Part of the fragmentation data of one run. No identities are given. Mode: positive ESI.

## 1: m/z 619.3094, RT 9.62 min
M/Z:
102.068 133.095 138.057 141.128 213.155 243.164 259.130 265.962 267.151 271.019 285.247 287.206 302.100 335.182 336.178 337.206 341.277 381.120 391.208 394.778 404.928 428.253 485.711 491.129 564.609 577.286 609.431 619.304
Intensity:
24 27 23 26 23 23 26 25 26 27 31 30 32 100 39 23 23 23 38 23 27 22 29 25 27 24 26 22

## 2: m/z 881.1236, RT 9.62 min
M/Z:
128.141 172.112 362.919 397.165 471.102 472.103 473.099 474.103 475.097 476.094
Intensity:
4 15 5 4 100 22 70 18 12 6

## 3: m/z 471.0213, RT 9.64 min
M/Z:
94.119 107.966 112.090 116.052 128.142 158.964 172.114 173.118 175.109 200.145 219.076 221.939 226.947 227.959 234.192 265.962 268.021 277.716 286.029 288.028 373.099 379.251 412.159 466.534 467.533 468.409 468.536 469.289
Intensity:
15 14 14 57 22 14 95 38 15 16 14 16 14 25 16 37 38 21 34 23 16 21 15 16 28 18 100 78

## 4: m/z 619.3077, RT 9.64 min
M/Z:
179.134 201.140 220.935 223.046 226.945 254.148 261.130 300.256 318.183 319.074 335.178 358.366 373.265 391.203 393.214 417.338 447.893 457.226 459.292 497.229 551.318 551.374 574.487 581.288 582.243 585.859 616.370 617.474
Intensity:
49 86 63 60 79 74 53 51 51 56 85 50 56 100 58 50 63 59 50 54 78 56 77 67 62 56 76 54

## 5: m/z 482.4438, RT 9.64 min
M/Z:
152.071 167.103 226.245 234.929 254.139 254.280 255.281 257.129 257.260 258.277 259.906 296.326 324.356 327.186 345.211 360.970 361.178 441.288 442.289 463.407 464.507 465.496 477.542 478.986 480.255 480.512 480.550 480.813
Intensity:
28 26 37 31 29 86 43 26 28 55 25 22 34 33 37 29 26 33 27 38 25 38 32 29 35 23 100 33

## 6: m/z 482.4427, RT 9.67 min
M/Z:
121.099 134.059 165.049 212.241 252.995 254.288 254.872 282.315 283.315 287.098 287.139 313.265 408.459 409.143 424.314 436.366 436.474 441.301 442.301 450.494 464.520 465.519 475.179 479.257 479.548 480.513 480.546
Intensity:
31 48 30 30 34 49 31 62 31 30 29 27 31 27 44 30 30 24 27 29 56 34 36 24 41 32 100

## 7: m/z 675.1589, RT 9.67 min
M/Z:
143.089 235.103 255.117 352.413 421.241 471.893 477.263 521.236 535.249 549.279 550.284 551.273 571.260 572.257 581.758 585.128 588.256 598.263 599.267 601.248 610.320 615.942 616.267 617.274 631.286 632.281 661.476 673.505
Intensity:
17 16 14 14 26 14 17 14 14 100 84 22 51 15 16 15 15 14 33 20 18 17 17 28 22 18 14 21

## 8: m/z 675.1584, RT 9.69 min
M/Z:
64.995 145.103 158.963 175.091 181.043 226.953 259.166 285.012 301.230 362.920 374.897 377.104 430.206 549.181 549.281 550.282 551.296 567.389 571.266 572.271 601.253 616.263 631.277 633.303 642.409 659.446 672.617 673.391
Intensity:
10 12 11 9 12 12 10 10 9 10 10 10 10 10 100 25 11 11 26 30 21 34 14 10 10 11 10 12

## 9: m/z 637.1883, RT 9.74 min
M/Z:
158.959 226.949 362.926 363.927 422.241 430.912 459.219 473.233 476.220 477.229 485.228 486.238 500.221 503.245 505.238 513.235 515.243 545.257 549.288 559.268 560.268 561.272 587.260 618.621 619.290 620.294 621.303 635.284
Intensity:
9 14 19 8 13 19 9 9 7 8 11 11 8 8 8 13 11 8 7 100 41 14 12 8 33 18 9 30

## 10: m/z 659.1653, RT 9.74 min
M/Z:
126.860 133.068 133.103 171.177 228.073 289.173 314.095 319.051 321.876 337.204 362.921 395.223 460.805 511.225 537.186 537.226 581.372 583.263 592.363 599.265 600.258 613.079 627.253 628.279 656.398 656.441 657.400 657.442
Intensity:
40 39 46 56 38 38 38 38 44 47 55 44 41 42 48 39 43 81 40 100 63 49 40 39 52 63 64 49

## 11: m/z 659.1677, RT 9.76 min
M/Z:
271.099 483.203 499.207 526.196 529.241 537.224 538.222 539.219 540.205 541.213 555.222 555.271 559.260 583.256 584.269 585.246 586.258 595.234 599.257 600.262 609.237 610.248 627.254 628.262 641.267 642.271 655.301 657.373
Intensity:
18 13 22 15 15 22 22 17 14 30 13 15 14 16 14 27 16 14 93 100 35 18 100 48 48 42 14 25

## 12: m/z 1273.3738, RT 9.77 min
M/Z:
619.287 620.288 637.298 638.302 639.305 659.279
Intensity:
23 10 100 47 13 5

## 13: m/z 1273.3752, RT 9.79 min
M/Z:
619.288 620.293 637.300 638.302 639.310
Intensity:
22 7 100 48 11

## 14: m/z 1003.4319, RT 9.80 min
M/Z:
247.127 522.196 565.258 621.238 627.257 629.279 659.280 660.284 661.280 662.286 663.360 663.463 736.162 957.637
Intensity:
4 5 4 6 8 4 100 78 22 5 5 5 4 4

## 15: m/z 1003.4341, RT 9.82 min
M/Z:
135.005 161.101 184.122 226.951 240.121 337.123 388.860 403.046 448.956 553.190 578.138 618.361 621.269 658.328 659.281 660.289 660.387 661.304 664.320 681.265 720.056 720.462 725.995 729.887 731.468 743.366 750.250 852.390
Intensity:
11 10 11 27 10 9 9 8 10 8 15 10 8 10 100 48 9 10 8 8 9 9 8 9 8 9 9 8

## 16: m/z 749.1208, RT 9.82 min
M/Z:
115.034 130.158 131.085 226.989 253.160 265.953 270.097 283.269 298.914 319.150 336.732 363.216 427.991 429.083 447.911 487.179 511.310 543.907 637.266 706.965 707.338 709.379 710.381 711.378 712.387 730.428 745.217 747.458
Intensity:
9 8 10 9 8 7 8 8 10 7 12 9 8 8 8 10 9 7 8 7 7 100 41 45 26 8 9 11

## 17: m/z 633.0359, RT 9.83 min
M/Z:
226.948 313.273 362.926 363.916 430.909 459.220 464.900 474.237 486.208 503.233 515.233 531.246 545.247 549.285 559.266 560.265 576.262 577.269 578.299 587.263 591.304 609.297 619.289 620.290 629.472 630.482 631.408 631.484
Intensity:
85 11 27 10 25 10 9 9 12 11 12 15 29 15 94 25 9 12 11 68 17 10 100 13 14 14 18 49

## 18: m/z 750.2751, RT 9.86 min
M/Z:
226.954 243.935 255.117 255.992 271.059 272.919 286.311 302.173 331.234 331.274 369.224 431.203 455.208 468.128 499.291 527.310 547.914 653.306 693.361 695.352 708.378 709.376 710.379 711.371 711.458 712.380 713.393 717.468
Intensity:
9 6 8 8 6 6 7 7 7 6 7 9 8 6 7 7 6 9 7 7 7 100 21 41 7 13 11 9

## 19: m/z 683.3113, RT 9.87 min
M/Z:
111.111 158.959 161.091 165.011 178.084 190.077 195.060 196.093 207.033 226.948 231.099 242.929 289.200 311.226 360.173 410.973 457.210 482.565 537.913 571.963 577.367 633.388 639.432 665.607 672.973 680.464 681.412 681.503
Intensity:
44 39 43 44 54 42 41 40 42 100 41 40 38 45 39 39 42 48 47 43 55 44 53 38 41 56 58 42

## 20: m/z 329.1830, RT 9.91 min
M/Z:
123.114 126.135 136.073 149.015 162.093 180.961 221.149 225.066 249.077 261.131 267.266 269.202 272.155 283.286 285.280 286.071 286.106 286.280 288.173 296.151 303.292 303.892 311.153 311.269 326.375 327.133 327.196 327.238
Intensity:
26 29 39 29 28 40 28 26 26 27 30 26 31 44 53 39 28 100 38 30 29 39 37 29 21 36 37 60

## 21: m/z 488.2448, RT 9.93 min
M/Z:
131.072 133.983 147.129 166.089 177.112 188.096 210.114 265.954 305.149 305.219 351.205 351.693 405.190 409.362 411.317 463.255 466.520 473.214 475.910 477.348 477.831 481.266 485.290 485.376 485.789 485.842 486.290 486.359
Intensity:
19 19 25 21 28 22 19 21 22 23 30 27 18 33 23 18 24 19 19 30 23 25 100 30 50 22 41 31

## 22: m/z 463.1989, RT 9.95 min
M/Z:
128.150 156.077 162.052 163.105 184.901 186.077 199.097 216.929 226.949 242.291 254.086 256.968 262.918 329.253 379.179 385.235 391.214 391.998 394.215 395.211 406.184 408.819 411.148 417.169 461.350 461.416
Intensity:
65 72 98 77 89 63 72 100 58 67 68 70 79 68 77 74 72 68 84 79 70 86 63 67 63 77

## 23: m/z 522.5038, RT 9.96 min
M/Z:
137.062 149.088 177.111 199.019 215.145 224.198 254.143 270.310 271.314 273.183 318.905 337.855 368.114 372.809 381.064 456.314 461.335 465.520 477.409 482.208 485.802 486.306 488.822 489.312 491.286 519.840 520.574 522.509
Intensity:
59 49 60 49 51 59 57 67 100 55 55 53 51 52 51 83 52 61 58 57 67 70 80 53 53 63 81 58

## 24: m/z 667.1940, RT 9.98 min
M/Z:
407.215 421.235 422.243 452.213 465.225 466.234 476.253 492.215 503.242 504.245 505.248 521.288 522.295 523.306 537.248 549.282 550.287 551.263 565.280 566.285 567.293 575.264 576.265 593.275 594.276 623.315 649.297 650.300
Intensity:
13 23 27 16 54 32 17 31 61 30 15 24 13 13 17 59 34 29 19 100 53 64 14 34 22 18 48 21

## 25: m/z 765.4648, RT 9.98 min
M/Z:
117.025 157.096 159.964 175.157 200.168 208.025 211.139 226.951 247.209 249.209 320.866 342.052 363.194 375.260 376.329 391.250 413.261 469.404 487.205 490.863 492.893 610.535 668.528 695.254 700.753 761.603 763.720 765.462
Intensity:
61 50 50 74 50 52 50 89 61 50 64 68 56 54 60 52 56 51 61 56 55 52 55 62 62 51 51 100

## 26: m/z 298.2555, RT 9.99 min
M/Z:
155.144 159.967 161.091 162.019 177.114 222.150 227.992 264.130 296.152
Intensity:
84 67 93 67 76 73 64 67 100

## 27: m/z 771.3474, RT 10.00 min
M/Z:
147.119 226.950 309.271 337.237 359.118 362.921 379.125 410.301 419.334 430.920 441.132 481.120 498.905 560.633 566.894 599.771 608.358 610.756 634.885 692.450 739.007 766.272 766.603 767.604 768.613 769.183 769.450 769.600
Intensity:
6 28 6 6 6 6 6 7 8 13 6 7 15 6 12 6 6 8 7 6 8 8 12 100 35 8 7 10

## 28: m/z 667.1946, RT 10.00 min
M/Z:
407.220 421.235 422.242 423.247 451.211 465.228 466.233 492.214 503.242 504.248 521.286 522.297 537.247 549.283 550.285 551.262 565.277 566.285 567.290 568.296 575.262 576.268 577.269 593.272 594.277 595.284 649.299 650.305
Intensity:
16 27 37 17 14 59 28 22 87 29 30 33 20 70 32 35 22 100 63 13 47 19 17 49 22 13 45 17

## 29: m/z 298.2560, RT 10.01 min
M/Z:
162.027 251.028 251.148 252.117 283.191
Intensity:
100 81 74 89 91

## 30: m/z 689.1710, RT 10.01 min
M/Z:
126.097 130.983 224.132 285.103 287.126 421.232 423.211 471.211 498.227 503.241 544.266 549.283 550.285 551.293 570.223 571.267 599.255 616.259 617.262 625.365 642.258 645.294 646.314 685.442 686.447 686.967 687.415 687.472
Intensity:
13 15 12 15 14 14 13 13 20 19 14 100 68 24 13 48 13 17 17 14 13 17 13 19 18 13 16 20

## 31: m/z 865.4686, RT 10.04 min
M/Z:
90.973 158.963 173.072 213.170 217.107 226.952 235.931 265.969 307.960 319.207 321.854 331.187 376.251 388.844 391.111 399.172 431.138 433.169 524.865 526.188 542.455 594.907 637.427 660.808 667.241 699.362 755.229 861.679
Intensity:
52 57 66 68 60 100 50 57 61 50 52 57 52 55 50 61 70 54 74 59 60 61 55 85 54 52 51 51

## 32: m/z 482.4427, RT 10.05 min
M/Z:
129.050 172.118 189.162 240.257 254.283 257.099 261.138 270.313 282.326 283.314 283.346 327.213 407.208 441.294 441.355 442.286 455.418 464.525 465.425 465.533 480.219 480.546
Intensity:
10 11 10 10 25 9 12 10 10 10 15 12 10 12 15 10 10 10 13 11 8 100

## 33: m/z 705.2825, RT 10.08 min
M/Z:
129.985 158.967 173.161 226.948 265.142 269.966 294.930 315.097 339.097 350.274 362.929 377.076 403.246 409.103 427.108 428.108 430.911 431.911 452.310 566.890 567.888 570.827 634.878 671.468 701.384 702.426 703.110 703.485
Intensity:
28 21 23 100 16 15 19 19 16 18 34 26 17 51 79 35 86 15 15 39 16 17 19 34 29 17 19 27

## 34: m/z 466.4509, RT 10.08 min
M/Z:
119.083 129.985 155.067 174.076 243.948 245.093 265.957 268.295 293.176 332.228 371.143 377.193 397.219 423.250 428.267 431.808 433.372 451.405 463.279 463.779 463.812 464.290 464.455 464.781
Intensity:
59 39 46 63 46 49 61 39 44 47 43 46 40 39 39 49 42 48 100 97 46 60 42 49

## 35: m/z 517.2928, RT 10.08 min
M/Z:
107.963 158.964 161.061 226.955 233.146 240.044 243.942 257.124 261.153 280.150 292.969 294.151 295.942 298.062 301.144 327.195 353.214 381.299 473.092 485.297 485.793 499.496 514.305 514.532 514.916 515.354 515.394 517.298
Intensity:
82 100 73 100 54 68 72 59 72 63 56 73 63 65 66 78 65 73 63 76 65 66 69 65 59 56 56 62

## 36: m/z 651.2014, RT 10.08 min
M/Z:
154.048 459.212 463.247 463.281 473.226 476.229 485.225 487.250 488.214 490.250 499.221 503.238 513.234 515.246 531.264 549.278 550.246 550.286 559.267 560.272 561.281 562.349 577.267 587.258 587.322 588.270 606.270 633.306
Intensity:
18 21 14 14 15 18 20 15 18 14 26 16 20 19 14 18 15 18 100 68 27 15 17 71 16 19 15 21

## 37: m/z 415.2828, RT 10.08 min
M/Z:
97.096 119.087 145.104 147.117 160.120 161.106 161.132 187.112 188.132 193.195 199.142 203.146 207.002 210.042 214.964 215.181 220.135 225.161 226.941 246.184 249.175 281.220 335.146 349.183 349.939 412.480 413.262 413.332
Intensity:
39 38 35 35 33 29 34 36 31 30 31 37 30 45 38 29 32 38 35 31 31 42 31 33 36 33 100 56

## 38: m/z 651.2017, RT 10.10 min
M/Z:
226.950 407.219 421.239 422.245 473.231 486.207 487.199 499.210 503.241 504.248 505.255 515.241 531.230 549.283 550.288 559.267 560.271 561.271 562.286 578.283 579.289 580.294 587.263 588.262 605.274 633.304 634.308 635.310
Intensity:
13 10 7 10 12 6 8 9 24 7 6 11 11 28 9 100 50 20 6 12 7 6 26 18 7 40 26 10

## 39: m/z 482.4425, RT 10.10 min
M/Z:
98.101 129.985 227.252 232.126 254.281 255.283 256.292 258.280 283.319 297.330 336.762 351.194 356.790 374.096 400.167 424.077 426.823 437.332 439.332 441.302 442.294 444.775 464.521 465.338 465.523 479.327 479.393 480.551
Intensity:
10 13 12 12 28 11 9 12 10 10 13 12 12 9 11 11 12 9 12 25 12 12 17 9 13 18 13 100

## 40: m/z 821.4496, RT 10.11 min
M/Z:
166.043 179.102 189.126 201.155 237.100 265.969 274.137 331.173 356.340 374.204 390.254 399.260 435.209 453.949 485.139 512.093 512.169 520.379 529.268 589.257 633.329 634.105 651.870 673.309 674.298 687.447 760.806 808.505
Intensity:
78 80 80 78 73 78 72 80 67 81 72 89 83 78 87 87 66 67 70 70 67 72 70 95 100 67 69 81

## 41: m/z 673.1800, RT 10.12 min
M/Z:
116.071 226.951 262.179 265.958 287.096 401.940 430.914 469.921 483.211 496.202 501.223 537.914 538.230 583.266 584.279 588.450 599.260 600.266 601.275 610.257 623.279 627.257 628.251 633.301 642.415 655.290 671.390 671.533
Intensity:
17 15 15 23 15 21 16 19 34 17 16 20 16 15 23 15 100 69 37 15 16 58 32 17 17 35 27 16

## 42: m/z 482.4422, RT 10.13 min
M/Z:
133.112 166.089 198.979 212.239 217.063 226.247 230.894 239.952 244.283 246.059 254.282 255.028 256.263 258.276 259.282 297.176 315.177 354.172 393.326 395.167 421.348 441.332 452.259 464.513 465.351 465.520 480.353 480.545
Intensity:
12 13 13 11 10 21 13 12 13 9 38 10 12 14 10 13 12 11 11 11 10 19 10 11 25 15 13 100

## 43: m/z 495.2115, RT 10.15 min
M/Z:
158.957 226.952 226.995 241.050 270.313 305.110 317.155 344.100 357.136 362.920 434.454 437.536 447.755 454.793 455.124 456.309 459.379 474.327 479.149 491.872 492.287 492.511 492.547 493.229 493.297 493.400 493.555
Intensity:
20 100 42 29 36 33 26 30 26 29 30 28 36 28 31 34 29 28 26 31 26 42 50 31 23 28 44

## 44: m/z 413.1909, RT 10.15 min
M/Z:
95.087 131.081 185.120 191.107 251.186 264.126 287.960 301.144 329.141 348.024 352.276 358.318 372.163 376.093 377.313 384.325 399.228 410.471 411.091 411.464
Intensity:
47 42 49 57 42 51 38 70 45 45 41 49 49 38 52 45 40 100 37 34

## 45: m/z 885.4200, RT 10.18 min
M/Z:
413.264 413.336 414.267 415.269 494.563 495.298 495.569 496.302 497.307
Intensity:
29 5 8 5 33 100 13 33 9

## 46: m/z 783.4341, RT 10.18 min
M/Z:
172.037 189.009 197.982 226.950 240.924 245.118 253.880 271.892 281.170 309.159 372.805 391.269 393.295 394.298 395.223 413.264 414.272 415.275 507.193 515.898 537.218 657.466 708.507 762.520 779.543 780.188 780.543 781.524
Intensity:
4 5 6 9 4 4 5 4 5 5 5 5 100 18 6 46 8 12 5 5 5 4 5 5 11 5 5 10

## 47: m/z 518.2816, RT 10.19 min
M/Z:
127.030 131.161 143.107 158.964 169.067 193.076 207.033 222.987 273.190 299.051 305.125 352.908 361.194 362.192 363.202 381.262 386.357 413.266 417.256 454.145 454.289 473.312 474.321 475.116 501.714 503.101 515.392 516.590
Intensity:
20 25 20 20 20 22 20 21 21 21 23 20 56 51 29 23 21 63 37 23 21 100 50 24 21 21 23 23

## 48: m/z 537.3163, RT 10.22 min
M/Z:
128.949 190.086 200.945 223.067 226.952 281.057 281.167 308.282 311.203 313.267 391.179 407.236 414.277 417.308 465.791 467.355 475.156 486.320 492.551 508.884 510.861 517.335 529.865 534.368 534.584 535.178 535.327 535.533
Intensity:
37 29 28 60 36 28 28 29 28 53 31 32 28 30 28 31 35 30 28 35 28 37 30 35 34 41 100 29

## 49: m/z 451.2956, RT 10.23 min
M/Z:
127.107 183.176 188.096 224.029 283.172 320.859 326.749 329.196 367.130 371.178 402.955 411.257 413.267 414.270 448.273 449.067 449.164 449.284 451.289
Intensity:
8 8 12 9 11 7 9 12 8 8 7 8 100 15 7 7 7 7 7

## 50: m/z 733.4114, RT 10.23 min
M/Z:
200.028 226.950 227.958 244.010 252.079 301.131 306.172 306.893 315.359 320.225 328.204 337.157 362.924 430.908 474.935 487.892 525.824 565.232 566.804 569.826 600.888 663.496 669.249 672.181 695.454 725.675 729.459 731.362
Intensity:
50 100 56 49 46 46 49 59 86 67 47 46 47 58 44 52 44 44 44 48 44 44 47 53 56 51 69 57

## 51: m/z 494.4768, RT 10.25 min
M/Z:
105.041 115.043 133.048 167.143 183.063 210.068 226.950 233.159 239.235 241.178 243.287 270.323 280.697 294.804 312.954 344.914 346.164 360.318 362.934 377.241 384.717 385.178 395.097 413.264 455.309 462.293 491.261 492.548
Intensity:
35 44 37 36 36 32 83 27 51 28 29 37 35 36 28 28 31 27 30 33 27 29 29 35 30 32 74 100

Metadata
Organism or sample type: Cyanobacteria
Mass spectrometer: maXis
Preparation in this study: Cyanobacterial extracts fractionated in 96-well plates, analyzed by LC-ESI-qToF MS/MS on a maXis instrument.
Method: LC-ESI-qToF MS/MS, maXis
Title: Cyanobacteria
Repository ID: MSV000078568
